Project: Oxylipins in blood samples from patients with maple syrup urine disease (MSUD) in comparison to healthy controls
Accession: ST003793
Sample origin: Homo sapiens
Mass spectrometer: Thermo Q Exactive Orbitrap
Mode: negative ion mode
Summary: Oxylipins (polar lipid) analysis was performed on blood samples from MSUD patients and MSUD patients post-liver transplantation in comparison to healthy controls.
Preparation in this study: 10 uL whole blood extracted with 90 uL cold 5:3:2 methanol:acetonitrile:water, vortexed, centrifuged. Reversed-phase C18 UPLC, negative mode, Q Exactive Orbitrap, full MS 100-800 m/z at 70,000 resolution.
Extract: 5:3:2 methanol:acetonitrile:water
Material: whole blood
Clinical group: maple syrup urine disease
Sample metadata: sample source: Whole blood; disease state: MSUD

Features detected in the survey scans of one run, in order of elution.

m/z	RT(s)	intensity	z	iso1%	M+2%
195.138	219	1.6e5	-	-	-
532.211	219	5.8e4	-	-	-
373.202	219	7.2e4	-	-	-
604.328	220	9.6e4	1	40	-
321.147	220	6.1e4	-	-	-
602.311	220	6.0e4	-	-	-
180.859	220	9.3e4	-	-	-
671.273	220	8.9e4	1	48	-
449.150	221	5.9e5	1	19	-
516.294	222	2.5e5	1	26	-
301.121	222	1.2e5	-	-	-
346.177	222	2.1e5	-	-	-
511.234	222	1.5e5	1	34	-
300.200	222	7.9e4	1	34	-
328.167	222	5.8e5	1	20	-
329.234	222	1.5e5	1	22	-
581.241	222	1.5e5	1	39	-
439.161	222	1.0e5	-	-	-
227.165	223	3.9e5	1	16	-
351.218	223	2.4e5	1	23	-
143.107	223	2.9e5	1	9	-
265.145	223	1.3e5	-	-	-
578.310	223	8.3e4	-	-	-
429.249	223	6.2e4	-	-	-
580.326	224	2.1e5	1	29	-
221.154	224	1.6e5	1	17	-
220.146	224	5.5e4	-	-	-
449.174	224	2.6e5	1	27	29
236.105	224	2.2e5	1	13	-
361.164	224	1.7e5	1	21	-
279.121	224	1.7e5	-	-	-
167.143	224	6.4e4	-	-	-
526.259	224	1.3e5	-	-	-
411.239	224	9.2e4	-	-	-
343.140	224	8.4e4	-	-	-
220.170	224	8.2e4	-	-	-
264.161	224	5.4e4	-	-	-
153.039	225	5.9e5	-	-	-
421.187	225	1.8e5	-	-	-
597.236	225	1.0e5	1	28	-
594.224	225	9.5e4	-	-	-
269.131	225	9.4e4	-	-	-
335.223	225	2.3e5	1	19	-
315.137	225	6.6e4	-	-	-
465.169	225	6.4e4	-	-	-
604.327	225	9.7e4	1	37	-
490.258	225	8.6e4	-	-	-
492.274	226	1.6e5	1	28	-
328.162	226	1.4e5	2	40	-
297.125	226	8.4e4	-	-	-
283.111	226	5.4e5	1	16	-
187.133	226	4.3e5	1	10	-
437.291	227	2.3e5	1	29	-
313.239	227	2.1e5	1	22	-
237.149	227	8.7e4	-	-	-
514.258	227	1.8e5	1	34	-
455.248	227	1.1e5	1	27	-
343.213	227	1.5e5	-	-	-
395.244	227	6.5e4	-	-	-
341.234	227	6.2e4	-	-	-
391.286	228	3.5e5	1	24	-
532.268	228	2.2e5	1	29	-
552.239	228	2.0e5	1	27	-
155.107	228	7.8e4	-	-	-
655.148	228	7.6e4	-	-	-
560.299	228	7.2e4	1	25	-
639.246	228	6.1e4	1	52	-
476.242	228	5.7e4	-	-	-
671.273	228	1.3e5	1	42	-
580.326	228	1.0e5	-	-	-
254.176	228	6.4e4	-	-	-
516.273	229	3.4e5	1	28	-
253.145	229	2.5e5	1	16	-
516.294	229	1.5e5	1	32	-
465.305	229	5.0e5	-	-	-
578.310	229	8.2e4	-	-	-
327.135	229	8.1e4	-	-	-
225.186	229	6.3e4	-	-	-
481.281	229	9.3e4	-	-	-
197.118	230	2.3e5	-	-	-
243.196	230	1.3e5	-	-	-
511.174	230	6.2e4	-	-	-
371.066	230	5.4e4	-	-	-
413.197	230	1.4e5	1	29	-
491.161	230	9.0e4	-	-	-
181.123	230	8.9e4	-	-	-
255.197	231	3.7e5	1	18	-
451.170	231	2.4e5	1	26	-
248.960	231	1.2e5	-	-	-
540.273	231	1.0e5	1	33	-
478.198	231	7.1e4	-	-	-
474.226	231	6.9e4	-	-	-
503.229	231	5.5e4	-	-	-
453.243	231	1.4e5	1	26	-
201.149	231	7.6e4	-	-	-
490.258	231	7.0e4	-	-	-
167.143	231	3.3e5	1	12	-
223.134	231	1.5e5	-	-	-
279.121	231	1.2e5	-	-	-
289.106	231	1.1e5	-	-	-
542.290	231	1.1e5	1	27	-
335.112	231	1.0e5	-	-	-
331.177	231	5.6e4	-	-	-
387.287	232	5.5e5	1	21	-
494.289	232	1.1e5	1	26	-
241.144	232	1.5e5	1	15	-
507.155	232	4.4e5	1	22	-
159.975	233	3.1e5	-	-	-
450.177	233	2.0e5	-	-	-
297.125	233	8.4e4	-	-	-
316.948	233	6.3e4	-	-	-
225.149	233	2.4e5	1	15	-
466.308	233	1.4e5	-	-	-
604.326	233	1.3e5	1	36	-
624.296	233	6.5e4	1	35	-
476.278	233	5.7e4	-	-	-
360.193	234	1.1e5	-	-	-
539.182	234	9.0e4	-	-	-
355.168	234	8.1e4	-	-	-
475.211	234	8.0e4	-	-	-
499.172	234	6.9e4	-	-	-
483.158	234	6.7e4	-	-	-
385.178	234	5.7e4	-	-	-
379.210	234	1.2e5	1	19	-
516.273	235	4.0e5	1	29	-
266.176	235	1.1e5	-	-	-
560.263	235	6.1e4	1	40	-
156.980	235	1.4e5	-	-	-
509.335	235	7.2e4	-	-	-
249.149	235	2.2e5	1	14	-
241.181	235	1.1e5	-	-	-
167.107	236	1.8e5	-	-	-
337.133	236	1.8e5	1	18	-
401.149	236	7.9e4	-	-	-
266.104	236	1.6e5	1	14	-
200.858	236	7.8e4	-	-	-
271.192	237	2.4e5	1	18	-
328.232	237	6.4e4	-	-	-
507.224	237	2.7e5	1	28	-
283.192	237	1.0e5	-	-	-
582.342	237	6.4e4	-	-	-
293.212	238	1.2e5	1	20	-
277.217	238	1.0e5	-	-	-
466.319	238	7.7e4	1	41	-
263.129	238	7.2e4	-	-	-
227.201	239	2.7e5	1	14	-
285.207	239	2.5e5	1	19	-
416.302	239	2.4e5	1	26	-
484.289	239	9.5e4	-	-	-
611.251	239	8.1e4	1	47	-
494.289	239	3.1e5	1	27	-
478.294	239	1.4e5	1	22	-
389.270	239	1.1e5	-	-	-
462.964	239	9.5e4	-	-	-
418.974	239	6.1e4	-	-	-
538.279	240	9.6e4	1	29	-
492.274	240	1.1e5	1	23	-
257.212	240	6.0e4	-	-	-
225.110	241	1.4e5	-	-	-
235.134	241	1.2e5	-	-	-
265.166	241	7.5e4	-	-	-
287.082	241	7.2e4	-	-	-
314.078	241	1.8e5	-	-	-
315.075	241	1.3e5	-	-	-
297.047	241	1.2e5	-	-	-
169.122	241	8.3e4	-	-	-
335.223	242	2.5e5	1	23	-
279.197	242	2.0e5	1	16	-
437.291	243	5.4e5	1	26	-
442.318	243	3.3e5	1	27	-
253.217	243	3.2e5	1	18	-
391.286	243	2.0e5	1	24	-
544.305	243	1.1e5	1	29	-
510.305	243	1.0e5	1	32	-
459.273	243	9.9e4	1	29	-
481.365	244	5.9e4	-	-	-
405.229	244	1.3e5	1	25	-
447.276	244	1.0e5	-	-	-
432.312	244	6.6e4	-	-	-
449.151	245	3.2e5	1	20	29
418.198	245	2.1e5	1	19	-
215.165	245	1.3e5	-	-	-
299.223	245	8.8e4	-	-	-
277.181	245	6.2e4	-	-	-
239.165	245	6.2e4	-	-	-
371.244	246	8.6e4	-	-	-
337.239	246	6.4e4	-	-	-
397.223	246	5.6e4	-	-	-
569.171	246	2.3e5	1	29	-
309.207	246	1.4e5	1	22	-
385.308	246	1.2e5	1	28	-
285.207	247	4.1e5	1	17	-
303.233	247	2.2e5	1	21	-
492.333	247	2.1e5	1	32	-
459.273	247	1.7e5	1	26	-
293.213	247	1.6e5	1	19	-
514.258	247	1.4e5	1	26	-
281.139	247	6.5e4	-	-	-
437.291	247	4.1e5	1	27	-
363.216	247	9.5e4	-	-	-
269.212	248	3.2e5	1	17	-
478.294	248	1.8e5	1	22	-
330.247	248	8.3e4	-	-	-
241.217	248	6.6e4	-	-	-
373.202	248	6.2e4	-	-	-
144.102	248	3.2e5	1	7	-
325.239	248	2.6e5	1	20	-
424.344	248	2.0e5	1	28	-
188.092	248	2.0e5	-	-	-
576.376	248	1.9e5	1	36	-
516.274	248	1.7e5	1	26	-
458.305	248	1.7e5	1	31	33
604.308	248	1.7e5	1	36	-
257.176	248	1.6e5	1	16	-
422.328	248	1.6e5	1	32	-
347.221	248	1.2e5	1	28	-
598.292	248	9.3e4	1	31	-
526.292	248	8.3e4	-	-	-
582.314	248	8.0e4	1	44	-
479.320	249	3.4e5	1	31	-
608.301	249	1.4e5	1	34	-
650.772	249	1.2e5	2	68	-
668.771	249	1.1e5	2	65	-
672.298	249	7.7e4	-	-	-
656.771	249	6.5e4	-	-	-
666.279	249	6.4e4	-	-	-
429.301	249	9.2e4	1	29	-
475.307	249	8.1e4	1	33	-
315.254	249	1.5e5	1	20	-
305.176	249	7.9e4	-	-	-
506.990	250	2.1e5	-	-	-
442.994	250	1.1e5	-	-	-
392.977	250	8.5e4	-	-	-
671.797	250	8.0e4	1	36	-
487.328	250	7.5e4	1	28	-
283.137	250	5.9e4	-	-	-
534.985	250	4.6e5	1	13	-
679.307	250	5.6e4	2	64	-
251.165	251	1.9e5	1	18	-
339.254	251	7.3e4	-	-	-
313.181	251	6.3e4	-	-	-
678.804	251	1.0e5	1	36	-
582.342	251	5.8e4	-	-	-
271.228	252	4.6e5	1	18	-
506.184	252	7.0e4	-	-	-
434.185	252	6.0e4	-	-	-
512.201	252	1.1e5	1	26	-
670.789	253	6.2e4	2	72	-
317.212	253	1.1e5	1	21	-
315.254	254	4.6e5	1	21	-
494.289	254	2.1e5	1	26	-
636.756	254	1.4e5	2	75	-
243.196	254	5.5e4	-	-	-
319.228	254	2.3e5	1	26	-
639.770	254	9.7e4	2	55	-
183.138	254	6.7e4	-	-	-
494.349	255	1.9e5	1	27	-
305.249	255	1.3e5	1	29	-
586.316	255	7.3e4	1	31	-
405.229	256	1.0e5	1	23	-
544.305	256	9.1e4	1	25	-
542.289	256	6.6e4	-	-	-
237.149	256	6.0e4	-	-	-
311.223	257	4.8e5	1	18	-
479.284	257	1.1e5	1	30	-
512.300	257	3.0e5	1	25	-
195.138	257	2.1e5	1	14	-
207.175	257	1.6e5	-	-	-
251.165	257	1.4e5	-	-	-
299.223	257	1.1e5	-	-	-
431.140	257	7.5e4	-	-	-
659.786	257	6.1e4	1	40	-
144.102	258	4.3e5	1	9	-
400.343	258	3.7e5	1	22	-
188.092	258	3.1e5	1	9	-
301.239	258	3.0e5	1	18	-
552.376	258	2.4e5	1	33	-
580.308	258	1.8e5	1	35	-
307.159	258	1.7e5	1	15	-
434.305	258	1.6e5	1	26	30
398.328	258	1.5e5	1	29	-
323.221	258	1.5e5	1	19	-
574.292	258	1.2e5	1	28	-
649.763	258	9.9e4	2	68	-
558.314	258	9.8e4	1	44	-
502.292	258	8.3e4	-	-	-
415.318	258	2.1e5	1	27	-
363.216	258	1.4e5	-	-	-
432.214	259	6.4e4	-	-	-
586.315	259	4.9e5	1	29	6
317.212	260	2.7e5	1	19	-
291.160	260	7.4e4	-	-	-
309.153	260	7.0e4	-	-	-
453.323	260	9.1e4	-	-	-
333.136	260	7.4e4	-	-	-
562.315	261	2.6e5	1	30	-
424.247	261	6.3e4	-	-	-
144.102	261	5.5e5	1	9	-
327.254	261	4.8e5	1	20	-
426.359	261	4.6e5	1	25	-
578.391	261	4.5e5	1	34	8
424.344	261	2.9e5	1	28	-
460.320	261	2.8e5	1	25	29
606.324	261	2.5e5	1	32	-
349.236	261	1.8e5	1	19	-
600.307	261	1.5e5	1	33	-
584.329	261	1.4e5	1	47	-
528.307	261	1.0e5	1	28	30
321.244	261	5.4e4	-	-	-
188.092	262	4.0e5	1	8	-
668.295	262	5.6e4	-	-	-
293.212	262	6.0e5	1	20	-
596.335	262	7.7e4	1	38	-
165.040	263	5.9e5	-	-	-
452.278	263	1.2e5	-	-	-
502.271	263	9.4e4	1	24	32
735.839	263	8.5e4	2	69	-
580.287	263	1.9e5	1	31	-
566.250	263	1.2e5	1	28	-
149.008	263	1.1e5	-	-	-
539.319	263	6.9e4	-	-	-
166.039	263	5.8e4	-	-	-
343.228	263	1.7e5	1	24	-
221.154	264	1.7e5	1	16	-
207.139	264	1.2e5	-	-	-
449.202	264	9.2e4	2	55	-
449.255	264	5.6e5	-	-	-
474.263	264	3.6e5	1	22	-
456.209	264	2.1e5	2	50	-
299.149	264	1.6e5	-	-	-
544.306	264	1.1e5	1	28	-
131.914	264	8.3e4	-	-	-
542.252	264	8.2e4	-	-	-
378.242	264	7.6e4	-	-	-
306.208	264	7.3e4	-	-	-
283.228	264	6.1e4	-	-	-
540.295	264	6.0e4	-	-	-
250.145	265	1.9e5	1	19	-
453.323	265	1.2e5	1	28	-
365.231	265	1.0e5	-	-	-
458.349	265	8.8e4	-	-	-
373.046	265	8.5e4	-	-	-
365.141	265	8.2e4	-	-	-
311.259	265	7.6e4	-	-	-
269.249	265	7.2e4	-	-	-
726.835	265	6.3e4	-	-	-
321.174	265	5.7e4	-	-	-
470.225	265	2.0e5	2	47	-
727.842	266	8.8e4	2	69	-
233.155	266	7.3e4	-	-	-
424.247	267	4.3e5	1	20	-
496.365	267	2.0e5	1	29	-
612.331	267	1.3e5	1	37	-
307.264	267	1.3e5	1	20	-
176.912	267	6.2e4	-	-	-
476.979	268	2.4e5	-	-	-
392.977	268	1.5e5	-	-	-
116.920	268	1.5e5	-	-	-
387.216	268	1.4e5	1	22	-
128.009	268	1.1e5	-	-	-
456.973	268	5.7e4	-	-	-
469.217	268	1.5e5	2	51	-
313.239	269	1.9e5	1	17	-
528.287	269	8.6e4	1	23	32
478.294	269	8.0e4	1	31	-
606.303	269	1.9e5	1	26	-
345.244	269	1.1e5	1	22	-
458.349	269	7.1e4	-	-	-
271.228	270	1.6e5	1	17	-
656.319	270	1.4e5	1	29	-
578.302	270	5.9e4	-	-	-
277.145	271	2.4e5	1	18	-
592.266	271	7.9e4	1	34	-
556.326	272	3.4e5	1	26	-
632.319	272	3.1e5	1	29	-
526.315	272	1.9e5	1	32	-
554.302	272	1.6e5	1	28	29
680.319	272	1.0e5	1	39	-
448.212	272	9.5e4	2	52	-
504.310	272	1.0e5	1	29	-
341.270	272	6.1e4	-	-	-
321.174	272	6.1e4	-	-	-
671.796	272	1.8e5	2	67	-
185.154	272	1.2e5	-	-	-
719.846	272	6.9e4	2	59	-
158.977	273	5.2e5	-	-	-
321.244	273	1.9e5	1	22	-
323.169	273	8.3e4	-	-	-
518.251	273	7.0e4	-	-	-
349.239	273	9.4e4	-	-	-
462.227	274	2.2e5	2	51	-
476.219	274	1.5e5	-	-	-
365.231	274	1.1e5	1	19	-
672.798	274	6.6e4	-	-	-
514.216	274	4.4e5	1	23	-
779.473	274	3.6e5	1	47	10
508.199	274	2.9e5	1	24	-
492.222	274	2.4e5	1	38	13
436.200	274	1.6e5	-	-	-
462.204	274	9.1e4	-	-	-
